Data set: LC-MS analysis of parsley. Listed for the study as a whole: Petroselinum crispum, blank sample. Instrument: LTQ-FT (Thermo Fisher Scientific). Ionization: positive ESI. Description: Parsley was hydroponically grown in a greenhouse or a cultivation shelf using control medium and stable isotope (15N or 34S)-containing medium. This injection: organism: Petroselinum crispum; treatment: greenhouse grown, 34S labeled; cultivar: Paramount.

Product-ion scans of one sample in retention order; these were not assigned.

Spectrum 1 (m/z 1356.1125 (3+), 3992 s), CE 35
570.3958 8
1183.2002 10
1192.3977 7
1198.0977 48
1218.8306 9
1231.8130 23
1247.3586 49
1304.0476 10
1403.7804 15
1460.1858 10
1590.6862 6
1648.0597 24
1796.6682 100
1847.1960 11

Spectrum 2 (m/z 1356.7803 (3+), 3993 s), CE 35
570.4513 5
1183.4958 7
1198.4241 61
1218.8523 5
1232.1244 21
1247.6332 37
1304.3676 7
1404.0679 8
1461.0211 7
1534.5480 4
1648.2052 14
1649.0269 4
1797.0652 100
1847.4120 5

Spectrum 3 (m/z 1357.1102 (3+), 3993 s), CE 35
1183.4185 11
1197.9865 9
1198.6630 100
1232.2511 34
1247.1299 13
1248.0795 56
1304.3259 14
1404.5632 14
1460.9817 12
1648.6957 24
1796.8899 74
1797.4967 64
1798.1926 38
1847.6218 13

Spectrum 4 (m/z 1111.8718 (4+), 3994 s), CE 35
639.3420 8
648.2891 18
648.9127 8
704.7106 30
705.5048 16
1012.9177 16
1013.6787 14
1364.9838 15
1408.8263 9
1409.6405 9
1518.6013 22
1519.4016 100
1520.0765 63
1575.7653 6

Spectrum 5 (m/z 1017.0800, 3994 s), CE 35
308.0055 52
461.3792 8
529.2496 8
689.3586 12
707.3646 11
725.3226 24
818.3804 11
836.3243 33
851.4160 7
854.2240 100
887.2817 19
941.1918 10
980.3499 13
998.2604 38

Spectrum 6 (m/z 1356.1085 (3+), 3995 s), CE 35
570.5355 7
1183.0917 9
1198.1112 67
1231.7362 12
1247.3240 59
1297.2296 8
1303.5885 10
1403.9689 15
1460.2500 8
1533.7478 6
1591.0985 6
1648.1206 28
1796.7000 100
1847.2585 13

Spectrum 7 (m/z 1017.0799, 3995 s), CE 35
308.1360 33
461.4622 8
689.5544 4
707.4176 14
725.2170 10
818.3643 9
836.3702 28
851.6097 7
854.3259 100
869.2760 5
887.3770 25
941.3795 14
980.3717 6
998.2839 40

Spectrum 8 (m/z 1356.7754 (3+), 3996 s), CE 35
1183.4348 10
1198.4331 79
1219.0048 9
1232.1492 21
1247.4058 40
1248.1461 16
1304.4905 10
1404.5692 11
1461.0239 12
1648.6368 20
1796.2538 10
1797.0743 100
1798.2416 9
1847.9695 9

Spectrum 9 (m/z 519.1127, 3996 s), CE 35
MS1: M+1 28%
271.0792 100
432.4521 2
433.1520 24
475.1841 4
500.7886 3
501.4805 1

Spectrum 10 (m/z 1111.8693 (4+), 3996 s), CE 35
581.8347 4
591.8975 6
639.4376 6
645.9757 3
648.3870 27
690.8631 3
696.6082 3
705.0309 29
705.8729 5
1012.4685 9
1013.0840 16
1363.8375 5
1518.2449 34
1518.9708 100

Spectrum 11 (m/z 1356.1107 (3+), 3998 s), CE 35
1183.2478 17
1192.2939 10
1198.1069 97
1218.7500 13
1231.7029 30
1247.1216 41
1247.8381 17
1303.5695 13
1403.8851 16
1460.3042 18
1647.9828 31
1796.4056 100
1797.0529 62
1847.0629 14

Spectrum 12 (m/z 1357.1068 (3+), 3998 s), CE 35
1183.7217 6
1198.4022 63
1199.1190 19
1218.9789 7
1232.1824 19
1247.2316 10
1247.9496 28
1338.2927 8
1404.6105 13
1460.7092 9
1648.3141 11
1649.1301 12
1796.6075 15
1797.4613 100
